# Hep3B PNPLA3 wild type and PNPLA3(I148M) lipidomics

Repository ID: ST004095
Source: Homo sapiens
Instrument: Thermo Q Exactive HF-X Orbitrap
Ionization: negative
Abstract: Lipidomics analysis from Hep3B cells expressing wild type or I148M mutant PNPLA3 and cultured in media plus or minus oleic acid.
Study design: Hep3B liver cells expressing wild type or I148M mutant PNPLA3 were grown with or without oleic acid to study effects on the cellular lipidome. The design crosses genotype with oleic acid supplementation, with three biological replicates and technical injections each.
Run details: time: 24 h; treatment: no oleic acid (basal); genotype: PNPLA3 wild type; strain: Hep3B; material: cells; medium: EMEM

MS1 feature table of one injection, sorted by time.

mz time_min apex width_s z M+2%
206.942 25.02 8.9e4 7 - -
216.981 25.02 7.3e4 12 - -
435.894 25.02 7.0e4 9 - -
274.088 25.02 6.6e4 12 - -
229.090 25.02 4.5e4 11 - -
506.982 25.02 4.2e4 11 - -
260.036 25.02 3.7e4 18 - -
656.885 25.04 2.8e5 4 1 -
604.872 25.04 2.0e5 5 - -
724.873 25.04 1.7e5 4 - -
650.867 25.04 1.3e5 5 1 -
224.880 25.04 1.1e5 20 - -
740.846 25.04 1.0e5 5 - -
634.890 25.04 8.6e4 5 - -
718.854 25.04 7.6e4 5 - -
371.901 25.04 7.0e4 7 - -
860.848 25.04 6.8e4 4 - -
808.833 25.04 6.5e4 6 - -
854.829 25.04 6.2e4 3 - -
786.842 25.04 4.6e4 5 - -
475.886 25.04 4.4e4 5 - -
770.865 25.04 4.0e4 4 - -
507.875 25.04 3.9e4 6 - -
400.909 25.05 3.4e5 5 - -
446.905 25.05 2.9e5 5 1 -
468.897 25.05 2.8e5 5 - -
430.928 25.05 2.6e5 5 1 11
514.892 25.05 2.4e5 5 1 -
536.884 25.05 2.2e5 5 - -
498.916 25.05 1.7e5 5 1 -
367.906 25.05 1.7e5 8 1 -
582.880 25.05 1.6e5 5 1 -
672.859 25.05 1.5e5 5 - -
566.903 25.05 1.3e5 5 1 -
394.892 25.05 8.2e4 5 - -
462.880 25.05 7.6e4 5 - -
326.905 25.05 7.3e4 5 - -
404.929 25.05 7.2e4 5 - -
598.854 25.05 6.8e4 5 - -
396.891 25.05 6.7e4 5 - -
303.913 25.05 6.6e4 7 - -
530.867 25.05 6.3e4 5 - -
439.888 25.05 5.9e4 5 - -
484.870 25.05 5.3e4 4 - -
620.845 25.05 5.3e4 5 - -
472.916 25.05 4.8e4 5 - -
702.878 25.05 4.8e4 5 - -
666.842 25.05 4.7e4 5 - -
348.896 25.05 4.6e4 4 - -
552.858 25.05 4.4e4 5 - -
688.833 25.05 4.4e4 4 - -
624.866 25.05 4.2e4 5 - -
254.917 25.05 4.1e4 5 - -
734.831 25.05 4.1e4 6 - -
540.904 25.05 3.7e4 5 - -
288.140 25.07 1.4e5 13 1 -
362.875 25.07 9.8e4 8 1 -
328.904 25.07 8.8e4 5 - -
340.946 25.07 6.3e4 4 - -
492.898 25.07 5.9e4 6 - -
268.954 25.07 5.9e4 5 - -
336.942 25.07 5.6e4 5 - -
408.933 25.07 4.9e4 6 - -
576.863 25.07 4.6e4 9 - -
560.885 25.07 4.6e4 7 - -
258.917 25.07 4.6e4 6 - -
508.876 25.07 4.6e4 34 - -
262.912 25.07 4.0e4 5 - -
628.873 25.07 3.9e4 6 - -
288.936 25.08 2.9e5 9 1 13
272.959 25.08 1.2e5 5 - -
260.916 25.08 9.9e4 6 - -
356.924 25.08 9.2e4 6 1 21
424.911 25.08 9.1e4 6 - -
245.983 25.08 3.9e4 20 - -
203.928 25.10 5.3e4 10 - -
372.901 25.16 1.0e5 22 - -
647.466 25.16 4.4e4 20 - -
511.792 25.18 2.3e5 3 - -
660.709 25.18 2.3e5 4 - -
469.781 25.18 2.0e5 4 - -
203.060 25.18 1.9e5 21 1 -
557.833 25.18 1.9e5 5 - -
535.793 25.18 1.8e5 5 1 49
225.897 25.18 1.2e5 6 - -
465.786 25.18 1.1e5 5 - -
390.870 25.18 9.7e4 14 1 20
322.887 25.18 8.5e4 16 - -
502.779 25.18 7.4e4 4 - -
507.797 25.18 6.5e4 6 - -
214.879 25.18 6.0e4 11 - -
440.889 25.18 5.7e4 33 - -
256.874 25.18 5.4e4 10 - -
366.905 25.18 5.2e4 9 - -
235.085 25.18 4.9e4 17 - -
285.909 25.18 4.6e4 6 - -
673.481 25.18 4.2e4 29 1 -
365.884 25.18 4.1e4 9 - -
256.955 25.18 4.0e4 24 - -
308.907 25.18 4.0e4 13 - -
324.882 25.18 3.9e4 16 - -
258.871 25.18 3.9e4 9 - -
217.112 25.20 5.7e4 17 - -
232.764 25.21 9.8e4 7 - -
434.872 25.21 7.5e4 16 - -
234.761 25.21 6.7e4 7 - -
230.766 25.21 5.4e4 7 - -
570.846 25.21 4.5e4 22 - -
210.897 25.21 4.3e4 17 - -
502.859 25.25 5.2e4 18 - -
348.859 25.28 1.2e5 3 - -
539.787 25.28 1.2e5 3 - -
511.792 25.28 1.2e5 3 1 -
352.854 25.28 9.2e4 3 - -
469.781 25.28 6.6e4 3 - -
486.003 25.28 5.5e4 60 - -
242.994 25.30 8.3e4 75 - -
465.786 25.30 4.0e4 4 - -
242.498 25.38 4.6e4 39 - -
231.931 27.36 3.4e5 4 1 -
207.931 27.87 3.5e5 4 - -
390.870 27.87 3.4e5 6 - -
229.937 27.87 3.3e5 5 - -
303.913 27.87 1.7e5 6 - -
362.875 27.87 9.9e4 4 - -
222.878 27.87 9.3e4 4 - -
285.909 27.87 9.2e4 5 - -
216.879 27.87 8.5e4 4 - -
214.879 27.87 7.9e4 4 - -
220.877 27.87 6.7e4 4 - -
322.886 27.87 6.3e4 5 - -
260.916 27.87 6.1e4 4 - -
256.955 27.87 5.8e4 4 - -
239.903 27.87 5.5e4 6 - -
219.878 27.87 5.5e4 4 - -
214.410 27.87 5.3e4 6 - -
247.982 27.87 5.2e4 6 - -
224.880 27.87 5.2e4 4 - -
221.878 27.87 4.7e4 4 - -
235.085 27.87 4.7e4 8 - -
230.956 27.87 4.4e4 4 - -
203.936 27.87 4.4e4 4 - -
214.405 27.87 4.1e4 10 - -
245.983 27.87 3.8e4 4 - -
